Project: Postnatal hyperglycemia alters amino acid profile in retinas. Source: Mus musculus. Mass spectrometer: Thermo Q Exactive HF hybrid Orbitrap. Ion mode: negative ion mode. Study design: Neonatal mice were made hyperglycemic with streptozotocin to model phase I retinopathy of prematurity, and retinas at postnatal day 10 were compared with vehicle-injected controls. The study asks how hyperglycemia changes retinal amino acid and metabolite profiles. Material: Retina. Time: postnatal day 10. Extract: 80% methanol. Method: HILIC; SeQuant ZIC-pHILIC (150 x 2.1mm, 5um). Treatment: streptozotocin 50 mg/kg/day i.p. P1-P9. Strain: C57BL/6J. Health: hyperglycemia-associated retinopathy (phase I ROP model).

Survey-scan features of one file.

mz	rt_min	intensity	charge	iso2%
157.1580	2.90	1.8e4	-	-
155.1065	2.92	6.3e4	-	-
177.0910	2.92	3.6e4	-	-
153.0177	2.92	3.1e4	-	-
155.0133	2.92	2.9e4	-	-
179.0702	2.92	2.8e4	-	-
285.1816	2.92	2.6e4	-	-
258.1163	2.92	1.9e4	-	-
221.0812	2.95	7.7e4	-	-
201.1123	2.95	4.8e4	-	-
256.1006	2.95	4.8e4	-	-
480.3092	2.95	3.7e4	-	-
315.1743	2.95	3.3e4	-	-
107.0550	2.95	2.7e4	-	-
174.0237	2.95	2.6e4	-	-
133.0115	2.95	2.5e4	-	-
202.0897	2.95	2.4e4	-	-
556.3257	2.95	2.1e4	-	-
305.1180	2.95	2.0e4	-	-
329.2328	2.95	1.9e4	-	-
106.0597	2.97	7.7e4	-	-
173.1172	2.97	7.3e4	-	-
202.0533	2.97	5.0e4	-	-
250.0513	2.97	3.8e4	-	-
301.1571	2.97	3.4e4	-	-
312.0519	2.97	2.2e4	-	-
156.0589	3.00	3.1e4	-	-
165.0546	3.00	2.9e4	-	-
198.0697	3.02	7.1e4	-	-
353.2330	3.02	2.0e4	-	-
141.0909	3.07	8.1e4	-	-
171.0951	3.07	5.9e4	-	-
185.1171	3.07	4.8e4	-	-
206.1178	3.07	3.4e4	-	-
284.1290	3.07	2.7e4	-	-
242.1755	3.09	9.3e4	-	-
106.0592	3.09	7.4e4	-	-
173.0744	3.09	4.0e4	-	-
212.0742	3.12	1.2e5	-	-
225.0069	3.12	5.1e4	-	-
207.1017	3.12	3.3e4	-	-
237.1126	3.12	2.7e4	-	-
93.0334	3.14	1.3e5	-	-
225.1124	3.14	3.2e4	-	-
222.1128	3.14	2.2e4	-	-
142.0986	3.14	1.8e4	-	-
178.0863	3.16	1.2e5	-	-
159.0835	3.16	8.6e4	1	-
188.0740	3.16	6.9e4	-	-
227.0707	3.16	5.7e4	-	-
182.0925	3.16	3.7e4	-	-
313.1190	3.16	3.2e4	-	-
184.9669	3.16	3.1e4	-	-
213.1124	3.16	2.6e4	-	-
246.1130	3.16	2.2e4	-	-
91.0388	3.16	1.8e4	-	-
400.1908	3.16	1.8e4	-	-
260.0957	3.19	3.0e4	-	-
206.0459	3.19	1.8e4	-	-
145.0858	3.21	1.1e5	-	-
188.0377	3.21	8.0e4	-	-
106.0600	3.21	5.7e4	-	-
207.0112	3.23	1.4e5	-	-
279.0329	3.23	5.2e4	-	-
369.2278	3.23	3.8e4	-	-
185.0266	3.23	3.6e4	-	-
530.2787	3.26	1.4e5	-	-
129.0545	3.28	1.8e5	-	-
249.1238	3.28	1.8e5	-	-
157.0857	3.28	1.6e5	-	-
244.0643	3.28	9.8e4	-	-
185.0811	3.28	8.4e4	-	-
155.0701	3.28	7.9e4	-	-
201.1122	3.28	4.5e4	-	-
113.3148	3.31	1.4e5	-	-
112.6540	3.31	1.2e5	-	-
113.0923	3.31	9.9e4	-	-
113.0152	3.31	7.1e4	-	-
174.9429	3.31	5.5e4	-	-
80.0105	3.34	1.3e5	-	-
100.5633	3.34	8.2e4	-	-
133.8862	3.34	8.1e4	-	-
186.9987	3.34	7.9e4	-	-
78.2937	3.34	6.4e4	-	-
628.5138	3.36	1.0e5	-	-
461.7668	3.36	8.6e4	-	-
226.2679	3.36	8.2e4	-	-
905.0569	3.36	7.4e4	-	-
353.5426	3.36	7.2e4	-	-
88.3856	3.36	6.6e4	-	-
226.2649	3.36	6.0e4	-	-
69.8354	3.36	5.6e4	-	-
157.1306	3.38	6.3e4	-	-
69.8362	3.38	5.0e4	-	-
112.6524	3.40	1.3e5	-	-
113.3163	3.40	1.1e5	-	-
279.3409	3.40	8.7e4	-	-
186.9965	3.40	6.4e4	-	-
78.2927	3.40	5.0e4	-	-
190.0724	3.43	1.7e5	-	-
149.0456	3.43	1.6e5	-	-
228.9311	3.43	1.6e5	-	-
112.9046	3.43	1.3e5	-	-
184.0618	3.43	1.1e5	-	-
106.0199	3.43	1.0e5	-	-
178.0222	3.43	1.0e5	-	-
144.0555	3.43	9.9e4	-	-
96.0554	3.43	9.4e4	-	-
112.8757	3.43	9.2e4	-	-
108.0554	3.43	9.1e4	-	-
146.0711	3.43	9.1e4	-	-
106.0593	3.43	8.8e4	-	-
212.0933	3.43	8.8e4	-	-
229.0834	3.43	8.5e4	-	-
135.0664	3.43	7.9e4	-	-
200.0931	3.43	7.6e4	-	-
243.0994	3.43	7.5e4	-	-
294.9032	3.43	7.2e4	-	-
113.0564	3.43	6.2e4	-	-
176.9891	3.43	6.0e4	-	-
113.0137	3.43	5.8e4	-	-
148.0617	3.43	5.5e4	-	-
334.8957	3.43	4.7e4	-	-
175.0265	3.45	5.5e4	-	-
202.0724	3.47	1.6e5	-	-
90.0085	3.47	1.4e5	-	-
161.0456	3.47	1.4e5	-	-
216.0881	3.47	1.4e5	-	-
111.0554	3.47	1.3e5	-	-
134.0711	3.47	1.2e5	-	-
214.0724	3.47	1.2e5	-	-
187.0613	3.47	1.2e5	-	-
95.0238	3.47	1.1e5	-	-
158.0460	3.47	1.1e5	-	-
210.0775	3.47	9.7e4	-	-
160.0616	3.47	9.5e4	-	-
174.0773	3.47	9.4e4	-	-
201.0771	3.47	9.3e4	-	-
161.0820	3.47	9.1e4	-	-
225.0885	3.47	9.0e4	-	-
201.0884	3.47	8.6e4	-	-
222.8656	3.47	8.3e4	-	-
164.0818	3.47	8.3e4	-	-
230.1038	3.47	8.3e4	-	-
174.0661	3.47	8.0e4	-	-
188.0567	3.47	7.5e4	-	-
196.0619	3.47	6.6e4	-	-
189.0884	3.47	6.4e4	-	-
187.0727	3.47	6.3e4	-	-
176.0567	3.47	5.4e4	-	-
156.0555	3.47	5.4e4	-	-
241.0836	3.47	5.3e4	-	-
146.0460	3.47	5.0e4	-	-
147.0301	3.47	4.2e4	-	-
179.0558	3.47	3.8e4	-	-
84.0190	3.50	8.2e4	-	-
90.9701	3.50	6.3e4	-	-
170.9957	3.50	4.5e4	-	-
211.0727	3.52	6.7e4	-	-
171.1379	3.52	5.5e4	-	-
158.0712	3.52	4.9e4	-	-
203.0927	3.52	3.6e4	-	-
256.2357	3.52	3.6e4	-	-
124.0504	3.54	1.7e5	-	-
135.0439	3.54	1.1e5	-	-
162.0773	3.54	9.3e4	-	-
107.0240	3.54	8.5e4	-	-
151.0613	3.54	6.4e4	-	-
124.0002	3.54	5.2e4	-	-
167.0564	3.54	5.1e4	-	-
220.0330	3.54	4.8e4	-	-
200.0568	3.54	4.4e4	-	-
220.0641	3.54	4.1e4	-	-
154.0610	3.54	3.7e4	-	-
145.9823	3.54	3.6e4	-	-
94.0398	3.54	3.1e4	-	-
107.0151	3.54	3.1e4	-	-
166.9562	3.56	1.1e5	-	-
228.0883	3.56	8.1e4	-	-
116.0239	3.56	7.7e4	-	-
106.0599	3.56	6.2e4	-	-
215.0090	3.56	5.1e4	-	-
93.0177	3.56	5.1e4	-	-
133.0394	3.56	4.7e4	-	-
239.1042	3.56	3.8e4	-	-
250.0361	3.56	3.8e4	-	-
166.0578	3.56	3.1e4	-	-
234.0764	3.56	2.2e4	-	-
122.9663	3.58	1.2e5	-	-
130.0861	3.58	4.1e4	-	-
154.9461	3.58	3.6e4	-	-
174.0549	3.58	2.8e4	-	-
217.0644	3.60	5.2e4	-	-
156.9419	3.60	2.7e4	-	-
91.0363	3.60	2.2e4	-	-
236.0920	3.60	1.9e4	-	-
127.8960	3.60	1.8e4	-	-
148.9996	3.62	1.8e5	-	-
202.1075	3.62	2.2e4	-	-
164.0497	3.62	2.0e4	-	-
160.9482	3.62	1.9e4	-	-
400.8674	3.62	1.8e4	-	-
160.0426	3.65	1.6e5	-	-
134.0057	3.65	2.6e4	-	-
312.0107	3.67	2.7e4	-	-
166.0158	3.67	2.2e4	-	-
166.9773	3.71	3.3e4	-	-
155.0352	3.71	2.4e4	-	-
224.0934	3.71	2.4e4	-	-
92.0204	3.73	8.1e4	-	-
184.9669	3.73	4.7e4	-	-
91.0051	3.73	2.3e4	-	-
246.9910	3.73	2.0e4	-	-
220.9354	3.78	1.9e4	-	-
98.0235	3.96	7.6e4	-	-
188.9852	3.96	4.7e4	-	-
152.0375	3.98	2.3e4	-	-
359.0776	3.98	1.9e4	-	-
123.9008	4.00	1.2e5	-	-
135.0493	4.00	2.2e4	-	-
105.9347	4.05	1.5e5	-	-
116.9332	4.05	9.7e4	-	-
127.0500	4.05	6.3e4	-	-
98.9478	4.05	3.9e4	-	-
194.8676	4.05	2.6e4	-	-
203.0928	4.05	2.3e4	-	-
128.0163	4.07	1.7e5	-	-
107.9329	4.07	5.7e4	-	-
132.8666	4.07	2.8e4	-	-
196.8658	4.07	2.6e4	-	-
154.9974	4.10	3.4e4	-	-
180.0148	4.12	2.2e4	-	-
296.0818	4.14	9.3e4	1	-
112.9631	4.14	3.8e4	-	-
113.0063	4.14	3.1e4	-	-
143.0701	4.16	3.9e4	-	-
191.0566	4.25	4.5e4	-	-
162.9017	4.27	7.1e4	-	-
96.0079	4.27	2.1e4	-	-
164.8988	4.30	4.3e4	-	-
432.1440	4.37	2.4e4	-	-
279.0562	4.37	2.1e4	-	-
271.0754	4.37	1.8e4	-	-
149.0266	4.39	8.9e4	-	-
325.0648	4.39	5.7e4	-	-
303.0570	4.39	4.2e4	-	-
118.0398	4.41	1.6e5	1	-
97.0395	4.41	8.9e4	-	-
106.0593	4.41	7.9e4	-	-
201.0773	4.41	4.8e4	-	-
211.0729	4.41	4.5e4	-	-
119.0601	4.41	3.9e4	-	-
155.0351	4.41	2.8e4	-	-
147.0300	4.41	2.7e4	-	-
164.0647	4.41	2.6e4	-	-
226.0838	4.41	2.4e4	-	-
188.0930	4.41	2.4e4	-	-
251.1044	4.41	2.4e4	-	-
187.0808	4.41	2.3e4	-	-
217.0834	4.41	2.2e4	-	-
134.0585	4.41	2.2e4	-	-
197.0570	4.41	1.9e4	-	-
197.0823	4.41	1.8e4	-	-
134.0540	4.43	1.9e4	-	-
263.0644	4.45	9.0e4	1	-
277.0592	4.45	7.0e4	-	-
285.0723	4.45	3.6e4	-	-
483.1731	4.45	3.3e4	-	-
122.0364	4.45	2.4e4	-	-
152.0817	4.54	2.1e4	-	-
198.0775	4.56	1.2e5	1	-
173.0822	4.56	1.2e5	-	-
90.0086	4.56	1.0e5	-	-
146.0711	4.56	1.0e5	-	-
213.0885	4.56	1.0e5	1	-
144.0555	4.56	9.8e4	-	-
106.0598	4.56	8.2e4	-	-
82.0286	4.56	8.1e4	-	-
225.0886	4.56	8.1e4	-	-
162.0773	4.56	8.0e4	-	-
116.0241	4.56	8.0e4	-	-
107.0239	4.56	7.6e4	-	-
96.0555	4.56	7.3e4	-	-
158.0460	4.56	7.1e4	-	-
184.0619	4.56	6.8e4	-	-
187.0615	4.56	6.2e4	-	-
185.0823	4.56	5.5e4	-	-
148.0616	4.56	5.3e4	-	-
173.0458	4.56	5.0e4	-	-
135.0551	4.56	4.8e4	-	-
183.0666	4.56	4.8e4	-	-
188.0933	4.56	4.4e4	-	-
203.0929	4.56	4.1e4	-	-
230.1040	4.56	4.0e4	-	-
239.1044	4.56	4.0e4	-	-
176.0566	4.56	4.0e4	-	-
196.0619	4.56	3.9e4	-	-
252.0997	4.56	3.8e4	-	-
93.0082	4.56	3.8e4	-	-
166.0609	4.56	3.5e4	-	-
158.0711	4.56	3.5e4	-	-
156.0555	4.56	3.4e4	-	-
200.0568	4.56	3.2e4	-	-
178.0723	4.56	3.0e4	-	-
120.0190	4.56	2.8e4	-	-
119.0350	4.56	2.7e4	-	-
142.0398	4.56	2.7e4	-	-
109.0506	4.56	2.6e4	-	-
89.0133	4.56	2.6e4	-	-
119.0238	4.56	2.6e4	-	-
143.0351	4.56	2.5e4	-	-
231.0992	4.56	2.5e4	-	-
146.0460	4.56	2.4e4	-	-
170.0461	4.56	2.4e4	-	-
178.0610	4.56	2.4e4	-	-
224.0934	4.56	2.4e4	-	-
123.0663	4.56	2.4e4	-	-
139.0613	4.56	2.4e4	-	-
223.0729	4.56	2.3e4	-	-
176.0930	4.56	2.2e4	-	-
182.0462	4.56	2.2e4	-	-
69.0082	4.56	2.2e4	-	-
270.1103	4.56	2.0e4	-	-
174.0410	4.56	2.0e4	-	-
126.0547	4.56	2.0e4	-	-
267.0995	4.56	1.8e4	-	-
214.1088	4.56	1.8e4	-	-
68.0129	4.58	7.3e4	-	-
139.0501	4.58	2.0e4	-	-
125.0707	4.58	2.0e4	-	-
106.0204	4.60	6.8e4	-	-
388.1182	4.60	5.4e4	1	-
107.0154	4.60	2.3e4	-	-
84.0272	4.64	2.5e4	-	-
169.0607	4.64	2.4e4	-	-
160.0698	4.64	1.9e4	-	-
203.0486	4.66	1.7e5	-	-
150.0340	4.66	6.6e4	-	-
158.0810	4.66	2.1e4	-	-
84.0191	4.69	6.0e4	-	-
168.0089	4.71	2.8e4	-	-
176.0376	4.73	7.9e4	-	-
99.0075	4.73	5.7e4	-	-
306.1553	4.73	3.6e4	-	-
174.0219	4.73	3.2e4	-	-
206.9489	4.73	2.0e4	-	-
276.9311	4.73	2.0e4	-	-
208.0017	4.78	2.0e4	-	-
103.9977	4.80	9.8e4	-	-
210.0069	4.82	2.5e4	-	-
319.9928	4.82	1.8e4	-	-
106.0198	4.84	6.9e4	-	-
86.0235	4.84	5.0e4	-	-
248.0783	4.84	3.0e4	-	-
113.0344	4.86	1.0e5	-	-
106.0592	4.86	6.5e4	-	-
179.0564	4.86	1.8e4	-	-
237.0908	4.89	2.6e4	-	-
144.0654	4.91	5.8e4	-	-
232.1183	4.91	3.4e4	-	-
218.0484	4.91	2.3e4	-	-
258.9205	4.91	2.3e4	-	-
143.0351	4.91	1.9e4	-	-
119.0602	4.93	3.3e4	-	-
147.0664	4.95	1.1e5	-	-
94.9959	5.00	1.9e4	-	-
185.0823	5.02	3.7e4	-	-
143.0351	5.02	2.1e4	-	-
134.9719	5.04	2.1e4	-	-
180.0325	5.06	2.6e4	-	-
137.0344	5.09	9.0e4	-	-
106.0202	5.09	6.4e4	-	-
135.0300	5.09	4.0e4	-	-
147.0302	5.09	2.3e4	-	-
224.0378	5.09	2.2e4	-	-
168.9983	5.09	1.8e4	-	-
146.0599	5.11	6.8e4	-	-
112.9629	5.11	1.9e4	-	-
162.0041	5.13	8.6e4	-	-
151.0058	5.16	3.1e4	-	-
85.0283	5.18	5.2e4	-	-
271.0568	5.18	2.0e4	-	-
362.0661	5.20	5.9e4	1	-
263.0435	5.20	5.5e4	-	-
121.0282	5.20	2.9e4	-	-
215.1045	5.20	2.4e4	-	-
265.0406	5.20	2.0e4	-	-
290.0625	5.23	1.4e5	1	-
249.0486	5.23	6.8e4	1	-
311.0492	5.23	5.7e4	-	-
142.0497	5.23	2.4e4	-	-
177.0216	5.25	1.5e5	1	4
106.0597	5.25	5.6e4	-	-
174.0775	5.25	4.4e4	-	-
455.1417	5.25	4.3e4	1	-
289.0414	5.25	4.2e4	-	-
152.0453	5.27	3.5e4	-	-
119.0350	5.27	2.0e4	-	-
106.0201	5.30	4.6e4	-	-
143.0350	5.30	1.8e4	-	-
